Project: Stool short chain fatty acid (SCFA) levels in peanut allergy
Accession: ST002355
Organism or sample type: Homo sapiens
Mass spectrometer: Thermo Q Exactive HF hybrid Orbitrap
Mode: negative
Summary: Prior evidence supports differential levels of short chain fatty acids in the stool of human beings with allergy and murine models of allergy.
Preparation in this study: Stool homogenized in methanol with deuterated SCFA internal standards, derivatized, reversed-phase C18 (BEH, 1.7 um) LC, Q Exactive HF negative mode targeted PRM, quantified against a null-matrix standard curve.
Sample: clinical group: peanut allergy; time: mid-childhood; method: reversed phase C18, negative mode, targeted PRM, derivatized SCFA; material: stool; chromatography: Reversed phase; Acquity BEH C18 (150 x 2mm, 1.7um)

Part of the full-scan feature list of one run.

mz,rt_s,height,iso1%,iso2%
242.142,557,2.6e5,-,-
279.125,557,9.7e4,-,-
489.316,557,9.4e4,-,-
312.142,557,6.0e4,-,-
389.077,557,3.9e4,-,-
358.148,557,7.1e5,-,-
307.150,557,1.6e5,-,-
357.141,557,1.1e5,-,-
241.136,557,3.4e4,-,-
331.933,557,3.2e4,-,-
380.055,558,3.4e4,-,-
184.915,559,9.8e4,-,-
170.944,559,5.6e4,-,-
261.851,559,3.0e4,-,-
236.104,560,4.6e6,12,1
350.097,560,5.5e5,15,1
170.944,560,4.8e4,-,-
282.110,560,4.4e4,14,-
272.081,561,2.1e5,12,32
299.100,561,9.6e4,-,-
237.101,561,4.5e4,-,-
298.157,561,9.2e4,-,-
332.995,561,5.2e4,11,70
409.091,562,4.0e4,-,-
170.944,563,4.6e4,-,-
357.175,564,4.9e4,20,-
170.944,565,4.4e4,-,-
331.080,565,5.8e5,15,1
445.073,565,2.1e5,17,3
367.057,565,5.4e4,14,34
399.067,565,4.1e4,19,-
377.086,565,6.7e4,13,-
394.076,565,5.9e4,14,-
352.854,566,2.9e4,-,-
459.128,568,5.4e4,22,-
490.097,568,3.0e4,23,-
463.078,568,3.0e4,21,33
427.101,568,7.7e5,18,2
495.089,568,5.8e4,18,-
300.099,568,4.0e4,21,-
415.138,569,4.5e4,14,-
226.978,570,2.2e5,-,-
269.086,570,9.6e4,15,-
357.175,570,4.6e4,-,-
303.122,571,1.4e5,-,-
297.129,571,1.1e5,-,-
331.020,571,3.3e4,-,-
479.254,572,2.0e6,25,3
285.129,572,1.6e6,13,-
307.111,572,5.1e5,11,-
357.059,572,1.4e5,13,-
341.048,572,1.3e5,-,-
337.100,572,1.3e5,-,-
369.186,572,8.1e4,-,-
346.043,572,6.1e4,-,-
343.044,572,5.0e4,-,-
352.110,572,3.6e4,-,-
348.041,572,3.0e4,-,-
239.123,572,1.0e8,12,-
275.100,572,5.6e6,10,30
240.120,572,9.5e5,8,9
384.046,572,3.0e5,12,-
329.155,572,8.6e4,27,-
274.094,572,4.0e4,-,-
347.051,572,3.3e4,-,-
353.116,573,5.4e6,14,2
302.119,573,1.2e6,-,-
336.014,573,3.1e5,8,62
452.033,573,2.8e5,17,-
337.022,573,1.1e5,-,-
339.020,573,8.9e4,-,-
354.114,573,6.5e4,-,-
340.009,573,6.1e4,-,-
374.017,573,4.7e4,-,-
223.128,573,3.4e4,-,-
327.139,573,3.2e4,-,-
315.140,573,3.0e4,-,-
371.202,573,2.8e4,-,-
486.175,573,2.8e4,-,-
238.117,573,5.3e5,-,-
476.235,573,1.2e5,-,-
337.091,573,7.0e4,-,-
276.097,573,6.3e4,-,-
409.036,573,3.5e4,-,-
272.081,574,1.9e5,12,42
282.110,574,5.8e4,-,-
236.104,574,4.6e6,11,1
196.117,574,2.8e4,-,-
350.097,574,3.0e5,13,-
299.100,574,5.1e4,-,-
237.101,574,4.4e4,-,-
311.133,574,3.3e4,-,-
170.944,575,5.0e4,-,-
256.073,576,1.4e5,16,-
380.124,576,5.0e4,-,-
312.137,576,4.4e4,-,-
336.176,576,2.9e4,-,-
266.131,576,4.9e4,14,-
298.157,576,1.1e5,-,-
170.944,576,4.8e4,-,-
